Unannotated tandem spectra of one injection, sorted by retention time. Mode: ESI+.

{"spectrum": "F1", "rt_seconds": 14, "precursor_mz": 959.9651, "mz": [422.823, 443.685, 449.931, 493.717, 565.964, 634.327, 673.387, 713.952, 798.419, 845.533, 902.967, 922.022, 957.946, 958.009, 958.081, 959.961], "intensity": [12, 6, 8, 6, 7, 14, 17, 11, 8, 6, 9, 26, 10, 36, 9, 100]}

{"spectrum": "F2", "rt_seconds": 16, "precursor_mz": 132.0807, "mz": [85.881, 86.074, 86.996, 87.059, 87.085, 90.059, 96.082, 102.097, 113.022, 114.070, 115.055, 132.081], "intensity": [1, 1, 2, 11, 5, 100, 1, 3, 1, 5, 4, 73]}

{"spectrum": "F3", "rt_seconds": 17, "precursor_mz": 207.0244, "mz": [77.011, 86.035, 87.033, 101.028, 107.051, 138.969, 147.082, 149.066, 160.050, 163.984, 165.892, 166.005, 174.986, 175.987, 182.005, 184.016, 186.010, 189.060, 200.012, 200.947, 202.021, 205.025], "intensity": [8, 24, 16, 9, 6, 7, 7, 9, 7, 10, 7, 15, 38, 7, 22, 100, 8, 7, 9, 7, 9, 7]}

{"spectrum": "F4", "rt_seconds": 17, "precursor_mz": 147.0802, "mz": [84.048, 84.085, 85.053, 85.086, 86.913, 86.997, 88.003, 94.068, 100.027, 101.071, 102.059, 102.973, 105.061, 106.061, 110.013, 111.019, 113.025, 118.040, 130.051, 130.089, 131.058, 138.048], "intensity": [100, 40, 1, 2, 2, 3, 2, 2, 1, 1, 3, 2, 1, 1, 1, 1, 1, 2, 12, 6, 2, 1]}

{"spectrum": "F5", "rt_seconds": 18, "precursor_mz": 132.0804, "mz": [86.074, 86.100, 87.060, 87.083, 90.059, 91.057, 102.094, 105.005, 114.069, 115.055, 123.018, 124.017, 132.081], "intensity": [2, 1, 17, 9, 100, 1, 3, 1, 6, 2, 2, 1, 85]}

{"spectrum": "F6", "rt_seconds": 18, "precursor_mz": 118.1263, "mz": [90.093, 100.116, 118.127], "intensity": [7, 71, 100]}

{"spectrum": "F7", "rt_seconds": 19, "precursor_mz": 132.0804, "mz": [86.074, 86.100, 86.998, 87.059, 87.083, 90.059, 102.095, 105.007, 114.070, 115.054, 123.017, 132.080], "intensity": [2, 2, 1, 10, 6, 100, 2, 4, 7, 3, 3, 74]}

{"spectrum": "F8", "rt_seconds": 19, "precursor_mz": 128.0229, "mz": [82.018, 83.016, 83.063, 84.048, 84.084, 86.996, 87.996, 88.997, 96.994, 100.027, 105.007, 106.010, 107.001, 118.036, 118.101, 123.017, 124.024, 128.024], "intensity": [8, 4, 3, 11, 9, 49, 3, 4, 3, 21, 100, 3, 3, 15, 2, 48, 2, 12]}

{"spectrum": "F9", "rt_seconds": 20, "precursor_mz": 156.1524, "mz": [76.031, 81.044, 82.017, 83.054, 83.065, 84.084, 85.080, 86.064, 86.996, 93.050, 100.029, 105.006, 106.010, 110.076, 111.003, 112.057, 115.014, 123.014, 132.980, 136.936, 140.143, 146.024], "intensity": [10, 13, 9, 22, 35, 15, 100, 11, 12, 9, 11, 28, 9, 41, 8, 8, 8, 7, 7, 16, 14, 13]}

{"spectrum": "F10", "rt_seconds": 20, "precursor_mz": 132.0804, "mz": [84.964, 86.073, 86.101, 86.997, 87.059, 87.083, 90.059, 91.062, 105.007, 114.071, 115.054, 123.017, 132.081], "intensity": [1, 3, 9, 2, 12, 13, 100, 2, 3, 6, 4, 1, 72]}

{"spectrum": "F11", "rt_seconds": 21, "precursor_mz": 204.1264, "mz": [84.084, 85.032, 86.037, 102.979, 103.040, 126.044, 129.090, 135.054, 138.968, 144.107, 145.053, 154.950, 156.979, 157.041, 162.118, 174.989, 176.990, 179.998, 181.981, 182.998, 185.021, 204.127], "intensity": [3, 100, 5, 1, 2, 1, 2, 3, 4, 4, 7, 1, 9, 2, 1, 19, 2, 4, 2, 1, 1, 17]}

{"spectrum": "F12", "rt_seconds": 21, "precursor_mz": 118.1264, "mz": [86.992, 99.906, 100.115, 102.057, 102.095, 105.006, 116.046, 118.126], "intensity": [7, 6, 41, 7, 8, 10, 9, 100]}

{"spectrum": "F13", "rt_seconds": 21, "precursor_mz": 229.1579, "mz": [96.084, 106.052, 107.029, 112.055, 113.878, 114.058, 118.926, 135.053, 142.090, 143.091, 156.981, 163.019, 172.001, 174.988, 176.985, 182.003, 184.018, 184.989, 201.004, 202.035, 205.021, 229.158], "intensity": [13, 3, 3, 4, 3, 3, 3, 3, 47, 9, 11, 4, 4, 10, 6, 3, 10, 3, 8, 3, 5, 100]}

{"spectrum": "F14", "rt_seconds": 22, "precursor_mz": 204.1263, "mz": [84.049, 84.085, 84.963, 85.032, 86.100, 87.019, 118.038, 122.034, 132.028, 138.968, 144.108, 148.960, 155.027, 156.977, 161.985, 168.004, 174.988, 175.989, 178.991, 184.019, 186.103, 204.127], "intensity": [3, 8, 3, 100, 3, 2, 3, 2, 4, 6, 3, 2, 2, 9, 2, 3, 19, 3, 4, 7, 2, 28]}

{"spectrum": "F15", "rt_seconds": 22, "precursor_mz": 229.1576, "mz": [84.083, 84.962, 85.053, 94.999, 96.084, 114.058, 142.088, 156.975, 162.988, 166.017, 174.991, 175.990, 176.946, 176.985, 184.018, 185.019, 190.963, 196.998, 197.962, 198.005, 201.005, 229.159], "intensity": [5, 5, 5, 6, 13, 7, 27, 11, 6, 6, 14, 5, 8, 9, 8, 5, 5, 6, 5, 5, 10, 100]}

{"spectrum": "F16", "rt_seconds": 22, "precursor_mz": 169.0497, "mz": [77.039, 78.037, 80.053, 85.966, 94.067, 103.965, 105.005, 106.010, 111.029, 117.995, 119.046, 122.060, 122.984, 124.077, 133.036, 134.065, 138.041, 138.972, 141.958, 150.058, 152.073, 153.015], "intensity": [13, 11, 9, 11, 21, 18, 10, 15, 11, 12, 11, 20, 13, 10, 12, 100, 12, 12, 13, 62, 26, 14]}

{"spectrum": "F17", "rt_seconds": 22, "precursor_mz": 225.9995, "mz": [79.024, 110.979, 116.079, 122.076, 124.996, 127.077, 130.087, 135.002, 136.074, 142.090, 154.945, 156.978, 161.969, 165.986, 172.954, 174.989, 184.017, 184.975, 190.965, 196.999, 208.956, 219.999], "intensity": [14, 12, 14, 16, 11, 11, 12, 14, 17, 30, 25, 21, 11, 12, 30, 100, 29, 12, 22, 11, 13, 12]}

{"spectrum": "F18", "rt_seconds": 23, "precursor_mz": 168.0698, "mz": [79.058, 84.963, 85.065, 94.073, 97.068, 102.975, 105.050, 106.068, 111.026, 116.969, 118.010, 120.026, 121.997, 122.063, 131.023, 133.033, 134.065, 136.939, 150.058, 156.978, 158.995, 162.968], "intensity": [8, 100, 9, 11, 7, 16, 7, 14, 7, 7, 11, 7, 8, 8, 6, 11, 13, 9, 46, 16, 8, 6]}

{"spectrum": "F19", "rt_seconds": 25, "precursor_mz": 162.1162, "mz": [81.074, 84.085, 85.032, 86.998, 87.992, 88.993, 98.990, 102.095, 102.975, 103.031, 116.030, 117.018, 120.993, 125.015, 133.009, 133.987, 162.117], "intensity": [10, 11, 19, 12, 11, 14, 14, 43, 18, 19, 12, 12, 16, 19, 12, 14, 100]}

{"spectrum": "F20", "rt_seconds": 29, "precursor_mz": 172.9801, "mz": [83.077, 84.965, 88.001, 90.909, 90.953, 96.990, 100.085, 108.986, 109.964, 115.009, 120.956, 122.024, 125.966, 129.914, 130.967, 136.958, 138.046, 141.001, 146.998], "intensity": [11, 100, 8, 5, 19, 10, 8, 10, 12, 7, 8, 25, 5, 3, 4, 9, 11, 5, 16]}

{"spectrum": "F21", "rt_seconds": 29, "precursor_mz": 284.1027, "mz": [80.029, 84.086, 93.075, 111.030, 115.011, 115.960, 123.058, 128.045, 134.998, 136.066, 136.933, 137.064, 150.084, 152.061, 153.044, 172.980, 184.935, 199.035, 211.147, 213.929, 225.100, 230.944], "intensity": [12, 8, 12, 11, 13, 8, 10, 9, 11, 9, 9, 8, 9, 100, 59, 10, 7, 8, 13, 15, 8, 9]}

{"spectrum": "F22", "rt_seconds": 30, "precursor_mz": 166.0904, "mz": [77.043, 84.965, 91.058, 93.078, 95.051, 103.058, 113.012, 120.058, 120.084, 128.990, 131.018, 136.950, 137.017, 147.054, 154.963], "intensity": [3, 34, 9, 4, 3, 16, 4, 5, 100, 5, 4, 5, 4, 5, 3]}

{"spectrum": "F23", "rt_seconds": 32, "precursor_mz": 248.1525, "mz": [77.970, 83.052, 84.963, 85.033, 93.044, 121.068, 129.077, 131.027, 142.080, 144.020, 144.106, 151.981, 165.980, 187.895, 188.925, 189.066, 196.943, 199.992, 200.068, 201.994, 203.067, 207.022], "intensity": [10, 12, 11, 100, 18, 12, 16, 14, 21, 15, 9, 17, 18, 10, 13, 19, 18, 8, 16, 9, 14, 17]}

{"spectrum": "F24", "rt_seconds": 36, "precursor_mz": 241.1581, "mz": [81.051, 83.090, 84.084, 84.963, 85.054, 90.950, 98.095, 114.058, 134.062, 144.104, 145.025, 181.943, 190.964, 206.940, 214.918, 224.948, 241.158], "intensity": [16, 15, 11, 10, 9, 15, 12, 16, 6, 8, 15, 18, 27, 16, 5, 11, 100]}

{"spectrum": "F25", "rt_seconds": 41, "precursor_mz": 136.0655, "mz": [80.054, 83.887, 89.946, 92.029, 93.032, 94.042, 94.070, 97.011, 107.095, 109.055, 110.039, 111.041, 112.053, 115.009, 118.066, 119.008, 119.039, 120.026, 120.041, 125.015, 132.146, 136.066], "intensity": [2, 1, 2, 7, 1, 10, 2, 3, 2, 3, 17, 2, 5, 2, 1, 2, 59, 2, 2, 2, 3, 100]}

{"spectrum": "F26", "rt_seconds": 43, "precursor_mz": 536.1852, "mz": [110.039, 119.040, 136.065, 137.051, 138.048, 169.007, 190.965, 190.991, 191.026, 195.072, 218.969, 222.996, 246.982, 266.888, 268.109, 285.119, 292.000, 315.852, 325.969, 357.242, 381.960, 461.900], "intensity": [2, 5, 100, 31, 4, 2, 3, 2, 2, 3, 2, 2, 3, 3, 25, 2, 2, 3, 2, 2, 2, 2]}

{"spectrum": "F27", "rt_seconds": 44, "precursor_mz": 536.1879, "mz": [85.030, 87.050, 110.041, 136.066, 137.049, 138.053, 152.060, 192.187, 204.954, 237.979, 268.060, 268.105, 268.173, 269.105, 290.980, 313.118, 328.934, 355.073, 360.251, 362.021, 403.817, 412.789], "intensity": [4, 3, 5, 100, 32, 4, 2, 3, 3, 2, 2, 14, 2, 5, 2, 2, 3, 2, 2, 3, 3, 2]}

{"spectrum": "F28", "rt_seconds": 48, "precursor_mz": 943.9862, "mz": [147.058, 173.014, 365.193, 402.898, 475.432, 479.883, 511.931, 521.805, 542.428, 602.905, 611.913, 654.694, 681.397, 734.699, 795.789, 807.985, 809.604, 816.630, 910.128, 920.955, 939.208, 943.988], "intensity": [17, 14, 18, 8, 11, 8, 10, 13, 11, 16, 13, 8, 12, 9, 9, 8, 5, 6, 15, 10, 8, 100]}

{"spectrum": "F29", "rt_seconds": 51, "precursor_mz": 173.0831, "mz": [84.963, 89.944, 90.951, 95.957, 102.973, 119.956, 120.985, 122.026, 126.939, 136.956, 144.003, 161.072, 170.072], "intensity": [100, 5, 5, 7, 6, 15, 8, 14, 4, 7, 7, 6, 7]}

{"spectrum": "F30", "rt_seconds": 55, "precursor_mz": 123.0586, "mz": [78.040, 80.052, 94.068, 96.049, 99.007, 105.048, 108.060, 123.058], "intensity": [6, 60, 7, 23, 5, 4, 4, 100]}

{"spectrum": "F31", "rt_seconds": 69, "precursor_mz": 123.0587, "mz": [78.040, 80.054, 96.049, 123.059], "intensity": [11, 60, 9, 100]}

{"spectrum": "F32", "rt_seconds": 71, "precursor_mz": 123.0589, "mz": [78.039, 80.054, 96.048, 123.060], "intensity": [21, 37, 13, 100]}

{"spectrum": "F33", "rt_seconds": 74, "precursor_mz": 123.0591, "mz": [78.037, 80.053, 81.052, 95.054, 96.047, 96.999, 105.047, 106.030, 123.058], "intensity": [8, 97, 5, 4, 16, 5, 2, 4, 100]}

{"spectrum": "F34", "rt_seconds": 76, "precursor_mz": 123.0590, "mz": [78.040, 80.053, 96.048, 106.040, 123.059], "intensity": [8, 87, 32, 6, 100]}

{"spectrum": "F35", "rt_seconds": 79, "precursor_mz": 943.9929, "mz": [211.095, 495.805, 517.873, 526.935, 534.220, 565.962, 614.270, 617.513, 677.969, 691.797, 705.027, 742.460, 759.689, 764.475, 796.665, 850.014, 943.999], "intensity": [5, 13, 7, 7, 7, 9, 19, 3, 7, 7, 8, 6, 15, 7, 8, 5, 100]}

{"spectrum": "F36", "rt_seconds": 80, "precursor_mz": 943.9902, "mz": [97.996, 302.813, 359.942, 432.810, 465.811, 530.839, 566.938, 575.773, 576.167, 604.737, 645.827, 651.232, 674.278, 681.992, 703.846, 723.809, 736.987, 805.097, 836.398, 943.985], "intensity": [8, 6, 10, 10, 13, 4, 8, 7, 9, 14, 13, 8, 12, 8, 12, 10, 10, 9, 13, 100]}

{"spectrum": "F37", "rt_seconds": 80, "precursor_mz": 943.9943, "mz": [143.998, 243.135, 457.906, 577.980, 582.073, 648.668, 664.830, 704.781, 709.691, 718.190, 782.230, 856.712, 943.991], "intensity": [9, 10, 7, 7, 5, 6, 5, 5, 6, 7, 10, 8, 100]}

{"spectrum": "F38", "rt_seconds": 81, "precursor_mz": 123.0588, "mz": [78.033, 80.053, 81.056, 83.062, 96.050, 123.060], "intensity": [5, 59, 3, 4, 23, 100]}

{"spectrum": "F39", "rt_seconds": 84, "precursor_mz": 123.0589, "mz": [78.039, 80.054, 96.049, 97.010, 123.059], "intensity": [9, 79, 21, 8, 100]}

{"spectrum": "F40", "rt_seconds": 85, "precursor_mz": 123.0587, "mz": [78.041, 78.998, 80.053, 84.962, 95.952, 105.046, 123.058], "intensity": [7, 6, 73, 7, 5, 5, 100]}

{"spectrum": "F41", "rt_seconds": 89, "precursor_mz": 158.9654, "mz": [79.000, 90.951, 95.087, 95.976, 97.975, 104.001, 106.998, 107.954, 108.961, 111.972, 116.948, 117.074, 118.947, 119.961, 125.965, 128.942, 131.982, 132.904, 132.976, 135.951, 153.956, 154.963], "intensity": [13, 100, 10, 19, 16, 28, 17, 15, 7, 9, 22, 11, 16, 16, 12, 12, 19, 14, 16, 14, 6, 22]}

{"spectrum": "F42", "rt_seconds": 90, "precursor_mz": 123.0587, "mz": [78.040, 79.060, 80.053, 96.049, 106.032, 123.060], "intensity": [13, 7, 78, 5, 5, 100]}

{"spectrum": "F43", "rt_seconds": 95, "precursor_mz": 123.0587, "mz": [78.040, 80.054, 96.049, 99.005, 106.034, 107.052, 123.060], "intensity": [27, 94, 19, 8, 18, 3, 100]}

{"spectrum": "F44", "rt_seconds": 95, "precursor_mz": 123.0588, "mz": [78.036, 80.053, 96.048, 123.058], "intensity": [12, 78, 36, 100]}

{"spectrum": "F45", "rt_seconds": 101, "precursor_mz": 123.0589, "mz": [78.039, 80.054, 96.048, 123.059], "intensity": [4, 75, 15, 100]}

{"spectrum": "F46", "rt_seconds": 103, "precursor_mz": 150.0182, "mz": [79.059, 84.963, 86.996, 95.011, 97.011, 99.006, 108.962, 122.021, 131.932, 150.019], "intensity": [10, 100, 13, 6, 28, 13, 12, 16, 14, 13]}

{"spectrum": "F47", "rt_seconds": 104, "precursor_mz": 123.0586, "mz": [78.038, 80.053, 82.040, 96.046, 107.061, 123.059], "intensity": [11, 59, 6, 19, 8, 100]}

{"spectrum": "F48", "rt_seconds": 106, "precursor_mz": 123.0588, "mz": [78.037, 80.054, 96.047, 97.013, 123.059], "intensity": [23, 93, 6, 2, 100]}

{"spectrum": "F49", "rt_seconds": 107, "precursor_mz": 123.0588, "mz": [78.033, 80.053, 81.059, 96.048, 123.058], "intensity": [4, 69, 6, 20, 100]}

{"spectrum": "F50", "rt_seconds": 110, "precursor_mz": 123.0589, "mz": [78.037, 79.001, 80.054, 96.049, 123.059], "intensity": [13, 5, 37, 15, 100]}

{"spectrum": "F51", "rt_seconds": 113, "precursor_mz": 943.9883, "mz": [95.013, 192.992, 205.048, 427.789, 456.226, 476.845, 508.890, 509.840, 512.453, 525.919, 573.001, 575.432, 607.782, 642.881, 665.978, 931.439, 943.997], "intensity": [11, 11, 12, 8, 8, 13, 10, 10, 15, 6, 4, 5, 6, 9, 11, 7, 100]}

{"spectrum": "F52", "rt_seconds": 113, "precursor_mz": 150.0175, "mz": [79.056, 80.996, 84.964, 97.011, 99.003, 102.971, 105.037, 107.089, 108.918, 110.918, 120.987, 122.023, 124.023, 130.968, 150.019], "intensity": [15, 15, 100, 11, 12, 21, 12, 11, 10, 11, 10, 5, 11, 9, 22]}

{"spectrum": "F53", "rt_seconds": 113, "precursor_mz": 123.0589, "mz": [78.037, 80.052, 96.048, 107.077, 123.058], "intensity": [4, 100, 24, 6, 95]}

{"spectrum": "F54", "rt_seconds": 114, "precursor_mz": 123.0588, "mz": [78.037, 80.053, 88.110, 96.052, 123.060], "intensity": [20, 100, 2, 6, 73]}

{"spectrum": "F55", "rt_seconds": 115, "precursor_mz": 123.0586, "mz": [78.037, 80.054, 95.064, 96.048, 123.059], "intensity": [9, 64, 2, 18, 100]}

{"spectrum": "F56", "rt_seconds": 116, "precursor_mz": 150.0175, "mz": [79.001, 84.962, 85.965, 88.999, 100.025, 102.975, 104.012, 104.964, 105.036, 105.075, 118.988, 122.021, 150.016], "intensity": [11, 100, 10, 11, 4, 22, 11, 12, 8, 11, 7, 25, 17]}

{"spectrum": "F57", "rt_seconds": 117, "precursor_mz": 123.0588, "mz": [80.053, 96.047, 106.033, 123.060], "intensity": [66, 13, 3, 100]}

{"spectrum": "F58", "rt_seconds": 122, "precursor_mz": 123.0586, "mz": [78.040, 79.061, 80.052, 95.053, 96.049, 123.060], "intensity": [10, 5, 52, 5, 20, 100]}

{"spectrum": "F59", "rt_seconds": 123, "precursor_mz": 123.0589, "mz": [78.038, 80.053, 96.047, 105.047, 123.060], "intensity": [9, 89, 11, 9, 100]}

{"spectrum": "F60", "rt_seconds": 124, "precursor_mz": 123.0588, "mz": [80.054, 96.046, 105.046, 106.035, 117.021, 123.060], "intensity": [44, 16, 4, 3, 7, 100]}

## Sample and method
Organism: Mus musculus
Acquired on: maXis
Study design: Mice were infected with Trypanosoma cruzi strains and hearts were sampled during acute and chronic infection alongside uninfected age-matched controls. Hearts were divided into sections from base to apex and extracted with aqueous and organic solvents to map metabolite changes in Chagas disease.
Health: uninfected control
Material: heart tissue
Dataset: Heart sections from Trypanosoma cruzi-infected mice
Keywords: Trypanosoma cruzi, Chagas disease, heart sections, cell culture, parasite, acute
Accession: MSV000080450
